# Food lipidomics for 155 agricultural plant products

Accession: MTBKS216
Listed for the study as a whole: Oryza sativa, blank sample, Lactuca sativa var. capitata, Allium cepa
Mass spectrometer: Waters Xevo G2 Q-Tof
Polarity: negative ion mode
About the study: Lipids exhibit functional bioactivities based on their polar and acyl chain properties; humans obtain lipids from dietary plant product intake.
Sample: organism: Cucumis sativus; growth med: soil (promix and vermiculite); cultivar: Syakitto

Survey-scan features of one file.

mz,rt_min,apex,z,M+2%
671.4715,2.82,6.6e2,-,-
829.4854,2.82,4.8e2,-,-
828.5102,2.82,4.0e2,-,-
672.4621,2.82,2.0e2,-,-
916.5738,2.82,2.2e2,-,-
695.4709,2.83,4.3e2,-,-
835.5320,2.83,2.7e2,-,-
838.5587,2.84,4.3e2,-,-
324.7149,2.84,2.6e2,-,-
255.8210,2.84,5.4e2,-,-
874.5263,2.84,3.0e2,-,-
121.0391,2.85,2.1e2,-,-
953.5796,2.85,2.0e2,-,-
954.5577,2.85,1.9e2,-,-
851.5138,2.86,3.6e2,-,-
257.8182,2.86,3.5e2,-,-
937.5811,2.86,2.1e2,-,-
929.5975,2.87,6.1e2,1,-
935.5638,2.87,5.0e2,-,-
970.5481,2.87,2.5e2,-,-
672.4673,2.87,2.0e2,-,-
109.0430,2.87,6.7e2,-,-
180.8366,2.87,4.1e2,-,-
961.5836,2.88,6.0e2,1,-
101.9349,2.88,3.5e2,-,-
134.0377,2.88,2.8e2,-,-
936.5618,2.88,3.4e2,-,-
320.7192,2.88,2.6e2,-,-
219.8427,2.89,3.6e2,-,-
671.4680,2.89,3.5e2,-,-
852.5293,2.89,3.3e2,-,-
121.0411,2.89,2.8e2,-,-
997.5625,2.89,5.7e2,-,-
898.5860,2.89,5.4e2,1,-
355.1573,2.90,3.7e2,-,-
996.5822,2.90,2.9e2,-,-
148.0549,2.90,2.3e2,-,-
144.9218,2.90,2.2e2,-,-
672.4546,2.90,2.0e2,-,-
956.4415,2.90,2.0e2,-,-
